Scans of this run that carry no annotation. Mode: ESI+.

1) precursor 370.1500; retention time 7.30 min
133.065	0.051
148.039	0.100
151.040	0.090
153.055	1.000
161.060	0.123
176.035	0.057
176.072	0.053
179.071	0.359
204.066	0.243
222.076	0.092

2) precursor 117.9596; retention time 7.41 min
58.065	1.000
59.073	0.640
76.933	0.025

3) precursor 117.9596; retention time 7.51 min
58.065	1.000
59.073	0.638
76.933	0.022

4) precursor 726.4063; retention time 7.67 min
137.062	0.261
273.190	1.000
291.201	0.690
302.180	0.155
303.165	0.189
341.180	0.117
347.227	0.179
365.238	0.808
546.352	0.240
564.363	0.367

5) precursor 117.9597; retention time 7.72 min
58.065	1.000
59.073	0.653
76.933	0.028

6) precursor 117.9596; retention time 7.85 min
58.065	1.000
59.073	0.638
76.933	0.024

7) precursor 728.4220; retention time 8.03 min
83.087	0.205
137.062	0.119
275.207	1.000
277.221	0.110
293.219	0.598
303.165	0.120
349.243	0.104
367.256	0.524
548.370	0.149
566.383	0.180

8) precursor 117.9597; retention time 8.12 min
58.065	1.000
59.073	0.621
76.933	0.026

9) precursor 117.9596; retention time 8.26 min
58.065	1.000
59.073	0.636
76.933	0.026

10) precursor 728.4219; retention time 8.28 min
83.087	0.335
129.129	0.207
137.062	0.687
275.205	0.840
293.217	1.000
303.164	0.314
349.242	0.171
367.254	0.210
548.368	0.338
566.379	0.417

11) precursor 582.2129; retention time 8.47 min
165.162	0.048
278.062	0.092
305.730	0.050
346.124	0.326
347.131	1.000
349.413	0.052
365.142	0.480
470.798	0.049

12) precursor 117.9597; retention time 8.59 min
58.065	1.000
59.073	0.613
76.933	0.022

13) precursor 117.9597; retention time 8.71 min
58.065	1.000
59.073	0.630
76.933	0.026

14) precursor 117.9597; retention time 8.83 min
58.065	1.000
59.073	0.625
76.933	0.020

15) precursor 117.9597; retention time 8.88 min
58.065	1.000
59.073	0.631
76.933	0.022

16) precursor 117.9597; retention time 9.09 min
58.065	1.000
59.073	0.626
76.933	0.026

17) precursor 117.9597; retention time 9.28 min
58.065	1.000
59.073	0.634
76.933	0.025

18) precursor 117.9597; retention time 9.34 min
58.065	1.000
59.073	0.640
76.933	0.026

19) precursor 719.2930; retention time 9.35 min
513.187	1.000
523.174	0.195
555.197	0.285
613.239	0.294
614.249	0.431
615.258	0.253
642.281	0.264
673.263	0.774
674.271	0.922
701.296	0.501

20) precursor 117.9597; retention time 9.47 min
58.065	1.000
59.073	0.654
76.933	0.023

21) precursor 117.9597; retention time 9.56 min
58.065	1.000
59.073	0.608
76.933	0.025

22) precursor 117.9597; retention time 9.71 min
58.065	1.000
59.073	0.628
76.933	0.027

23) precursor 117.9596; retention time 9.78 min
58.065	1.000
59.073	0.655
76.933	0.025

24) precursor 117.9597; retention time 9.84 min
58.065	1.000
59.073	0.607

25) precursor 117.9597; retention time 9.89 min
58.065	1.000
59.073	0.632
76.933	0.022

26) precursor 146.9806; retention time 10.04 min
64.927	1.000
79.054	0.104
83.068	0.029
91.054	0.029
95.049	0.035
101.079	0.036
105.954	0.113
106.065	0.031
123.964	0.075
132.068	0.035

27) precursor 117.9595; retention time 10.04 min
58.065	1.000
59.073	0.622
76.933	0.027

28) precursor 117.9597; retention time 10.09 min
58.065	1.000
59.073	0.628
76.933	0.027

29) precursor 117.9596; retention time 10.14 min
58.065	1.000
59.073	0.604
76.933	0.022

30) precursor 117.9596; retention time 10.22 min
58.065	1.000
59.073	0.648
76.933	0.027

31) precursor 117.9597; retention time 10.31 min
58.065	1.000
59.073	0.642
76.933	0.029

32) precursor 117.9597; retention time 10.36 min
58.065	1.000
59.073	0.611
76.933	0.023

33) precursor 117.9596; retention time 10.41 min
58.065	1.000
59.073	0.587
76.933	0.025

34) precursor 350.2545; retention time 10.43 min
87.062	0.195
91.021	0.130
105.073	0.491
107.052	0.094
109.031	0.255
115.094	0.908
133.104	1.000
135.083	0.231
143.089	0.383
171.120	0.325

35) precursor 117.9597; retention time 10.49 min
58.065	1.000
59.073	0.622
76.933	0.030

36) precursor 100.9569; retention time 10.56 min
58.029	0.054
59.060	1.000
60.044	0.331

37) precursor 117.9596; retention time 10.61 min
58.065	1.000
59.073	0.627
76.933	0.025
95.049	0.027

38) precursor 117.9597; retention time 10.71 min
58.065	1.000
59.073	0.646
76.933	0.026

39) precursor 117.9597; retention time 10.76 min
58.065	1.000
59.073	0.618
76.933	0.025

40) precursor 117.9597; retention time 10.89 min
58.065	1.000
59.073	0.637
76.933	0.027

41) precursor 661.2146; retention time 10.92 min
429.194	0.119
473.184	0.144
501.179	0.257
527.159	0.127
529.210	0.108
530.217	0.237
539.194	0.357
557.204	0.294
574.207	1.000
615.210	0.234

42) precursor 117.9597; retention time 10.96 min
58.065	1.000
59.073	0.607
76.933	0.023

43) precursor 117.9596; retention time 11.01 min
58.065	1.000
59.073	0.612
76.933	0.028

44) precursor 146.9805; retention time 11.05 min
64.927	1.000
79.054	0.065
83.068	0.028
91.054	0.046
95.049	0.024
105.954	0.081
106.065	0.021
123.964	0.116
132.068	0.025

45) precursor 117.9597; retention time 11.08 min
58.065	1.000
59.073	0.620
76.933	0.031

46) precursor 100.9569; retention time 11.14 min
58.029	0.033
59.032	0.035
59.060	1.000
60.044	0.274

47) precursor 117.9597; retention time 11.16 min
58.065	1.000
59.073	0.648
76.933	0.026

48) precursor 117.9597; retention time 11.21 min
58.065	1.000
59.073	0.624
76.933	0.027

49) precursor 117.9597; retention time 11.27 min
58.065	1.000
59.073	0.620
76.933	0.028

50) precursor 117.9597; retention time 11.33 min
58.065	1.000
59.073	0.629
95.049	0.022

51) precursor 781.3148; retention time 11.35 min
176.969	0.314
184.073	1.000
185.077	0.136
236.991	0.166
243.017	0.125
257.033	0.121
337.168	0.154
411.205	0.334
412.213	0.559
573.259	0.228

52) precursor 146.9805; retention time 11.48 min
64.927	1.000
79.054	0.059
105.954	0.116
123.964	0.064

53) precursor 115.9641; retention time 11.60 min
58.065	1.000
59.073	0.618
76.933	0.021
95.050	0.030

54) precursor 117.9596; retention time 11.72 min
58.065	1.000
59.073	0.636
76.933	0.033
95.050	0.032

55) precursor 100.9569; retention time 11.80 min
54.035	0.023
58.029	0.053
59.061	1.000
60.045	0.290

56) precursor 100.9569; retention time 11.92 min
55.054	0.043
58.028	0.028
59.060	1.000
60.044	0.233

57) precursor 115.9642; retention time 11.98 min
58.065	1.000
59.073	0.636
76.933	0.027

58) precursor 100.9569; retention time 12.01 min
58.029	0.046
59.032	0.045
59.060	1.000
60.044	0.284

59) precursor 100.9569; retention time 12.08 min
55.896	0.026
58.029	0.050
59.061	1.000
60.045	0.282

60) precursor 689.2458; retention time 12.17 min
429.192	0.249
473.182	0.247
501.176	0.422
530.253	0.173
539.193	0.193
558.248	0.361
585.234	0.497
586.236	0.201
602.237	1.000
643.239	0.184

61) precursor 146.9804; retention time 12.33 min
64.928	1.000
79.055	0.034
105.954	0.127
123.965	0.067

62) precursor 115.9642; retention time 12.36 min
58.065	1.000
59.073	0.650
76.933	0.030
95.049	0.020

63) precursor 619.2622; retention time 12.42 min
176.969	0.874
185.011	0.361
229.037	0.302
236.991	0.362
243.017	0.428
257.032	0.452
337.167	0.295
338.176	0.398
411.205	0.332
412.213	1.000

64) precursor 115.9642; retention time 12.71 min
58.065	1.000
59.073	0.609
76.933	0.026

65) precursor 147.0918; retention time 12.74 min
64.927	1.000
79.054	0.030
105.954	0.127
123.964	0.062
147.092	0.107

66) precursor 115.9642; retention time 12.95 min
58.065	1.000
59.073	0.618
76.933	0.031
95.049	0.021

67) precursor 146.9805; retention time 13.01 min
64.927	1.000
79.054	0.031
105.954	0.123
123.964	0.068

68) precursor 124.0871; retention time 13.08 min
83.061	0.264
124.088	1.000

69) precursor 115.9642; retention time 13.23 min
57.935	0.020
65.039	0.026
72.044	0.025
91.054	1.000

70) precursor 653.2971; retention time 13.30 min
90.048	0.030
504.249	0.113
522.258	0.071
548.242	0.049
565.246	0.162
566.250	1.000
587.525	0.036

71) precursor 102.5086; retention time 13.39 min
56.965	1.000
58.065	0.121
59.060	0.023
74.096	0.041
79.018	0.037

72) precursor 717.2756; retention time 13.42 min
527.165	0.270
528.169	0.340
540.204	0.453
557.248	0.234
585.245	1.000
586.248	0.706
629.233	0.334
630.280	0.260
643.251	0.579
658.270	0.381

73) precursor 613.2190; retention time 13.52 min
208.996	0.272
235.011	0.276
264.932	0.306
272.959	0.211
300.953	0.368
313.274	0.240
314.969	1.000
338.969	0.365
356.979	0.214
374.990	0.643

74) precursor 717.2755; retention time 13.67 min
527.166	0.276
528.169	0.350
540.205	0.534
557.247	0.264
585.245	1.000
586.248	0.715
629.232	0.282
630.281	0.374
643.251	0.440
658.269	0.278

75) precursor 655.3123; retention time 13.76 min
559.272	0.311
561.288	0.943
563.268	0.525
564.275	1.000
577.282	0.215
578.290	0.230
580.266	0.215
593.314	0.373
619.294	0.680
637.305	0.243

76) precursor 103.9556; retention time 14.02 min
58.065	0.287
60.081	0.488
62.929	1.000

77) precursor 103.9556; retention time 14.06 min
58.065	0.352
60.081	0.416
62.929	1.000
74.924	0.062

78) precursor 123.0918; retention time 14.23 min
55.054	0.076
56.965	0.042
67.041	0.046
67.054	0.057
79.054	0.072
80.049	0.039
80.057	0.053
81.070	0.098
82.065	0.333
123.092	1.000

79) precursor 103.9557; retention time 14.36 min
58.065	0.355
60.081	0.530
62.929	1.000
75.958	0.063

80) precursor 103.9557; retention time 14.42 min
58.065	0.438
60.081	0.534
62.929	1.000
63.010	0.104

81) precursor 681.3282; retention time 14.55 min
184.074	0.400
185.077	0.061
503.244	0.338
504.249	0.023
549.286	0.347
575.265	0.113
576.271	0.030
593.276	1.000
607.290	0.076
635.285	0.078

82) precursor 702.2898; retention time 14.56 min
89.061	0.175
514.186	0.159
515.186	0.690
527.224	0.404
572.268	0.644
573.266	1.000
615.248	0.108
616.250	0.743
630.275	0.237
645.289	0.677

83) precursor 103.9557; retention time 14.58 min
58.065	0.347
60.081	0.385
62.929	1.000
70.978	0.044

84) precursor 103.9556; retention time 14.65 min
58.065	0.446
60.081	0.568
62.929	1.000
92.920	0.051

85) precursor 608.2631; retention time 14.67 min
420.231	0.168
475.213	0.439
476.222	0.093
477.230	0.152
492.251	0.084
502.236	0.100
503.244	1.000
521.253	0.424
548.240	0.080
549.257	0.376

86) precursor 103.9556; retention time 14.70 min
56.049	0.059
58.065	0.354
60.081	0.536
62.929	1.000

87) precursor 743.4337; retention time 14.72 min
85.029	0.044
93.071	0.038
95.087	0.039
97.030	0.054
184.076	0.177
243.088	0.054
247.135	0.117
335.263	0.089
465.217	0.536
519.302	1.000

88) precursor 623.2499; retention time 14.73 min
446.247	0.040
477.230	0.119
491.210	0.500
492.252	0.102
501.229	0.118
502.238	0.070
519.240	0.068
536.243	1.000
551.266	0.063
563.231	0.104

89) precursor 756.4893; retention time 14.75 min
86.096	0.050
95.085	0.039
109.101	0.049
125.000	0.033
184.073	1.000
223.133	0.118
237.113	0.029
297.170	0.089
337.274	0.152
491.374	0.030

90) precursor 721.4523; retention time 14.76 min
91.055	0.476
93.071	1.000
95.087	0.676
105.071	0.423
107.087	0.416
147.119	0.851
171.120	0.566
207.141	0.335
281.180	0.486
335.264	0.888

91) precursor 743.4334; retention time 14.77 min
93.071	0.038
184.076	0.070
243.088	0.052
247.135	0.092
281.180	0.037
335.264	0.048
465.139	0.034
465.217	1.000
519.302	0.590
581.391	0.044

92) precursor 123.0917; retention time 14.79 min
55.054	0.053
67.042	0.049
67.054	0.054
79.054	0.058
80.049	0.037
80.057	0.067
81.070	0.072
82.065	0.325
108.068	0.028
123.091	1.000

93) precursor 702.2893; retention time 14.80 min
87.045	0.112
89.061	1.000
95.087	0.118
133.088	0.434
469.195	0.095
513.185	0.535
525.222	0.339
571.266	0.650
614.248	0.516
643.288	0.455

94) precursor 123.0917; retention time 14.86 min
55.054	0.060
67.041	0.051
67.054	0.042
79.054	0.062
80.049	0.025
80.057	0.057
81.070	0.069
82.065	0.280
108.068	0.020
123.092	1.000

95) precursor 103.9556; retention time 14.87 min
58.065	0.406
60.081	0.713
62.929	1.000
95.047	0.048

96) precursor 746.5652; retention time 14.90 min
83.087	0.189
89.061	1.000
95.087	0.556
97.103	0.154
109.103	0.281
133.088	0.404
183.045	0.223
195.006	0.427
575.512	0.364
603.545	0.251

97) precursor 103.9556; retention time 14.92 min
58.065	0.547
60.081	0.727
62.929	1.000
70.044	0.050

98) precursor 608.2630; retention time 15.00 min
420.230	0.176
475.213	0.521
476.220	0.097
477.229	0.148
492.251	0.079
502.237	0.093
503.244	1.000
521.253	0.342
548.237	0.072
549.249	0.370

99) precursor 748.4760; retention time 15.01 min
111.045	0.080
137.062	0.500
203.183	0.100
231.179	0.209
249.189	0.245
277.185	1.000
295.196	0.091
313.279	0.169
320.227	0.073
589.458	0.101

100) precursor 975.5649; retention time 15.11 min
335.260	0.031
347.096	0.097
365.106	0.037
405.137	0.142
519.294	0.235
535.290	0.142
681.347	0.966
697.342	0.560
813.514	0.245
975.566	1.000

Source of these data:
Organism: Piper
Mass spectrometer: Orbitrap ID-X
Preparation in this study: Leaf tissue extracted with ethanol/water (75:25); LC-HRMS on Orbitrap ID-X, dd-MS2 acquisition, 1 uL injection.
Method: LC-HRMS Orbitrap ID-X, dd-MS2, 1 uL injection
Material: leaf
Extract: ethanol/water 75:25
Study: Piper Plants LC-HRMS Screening
MassIVE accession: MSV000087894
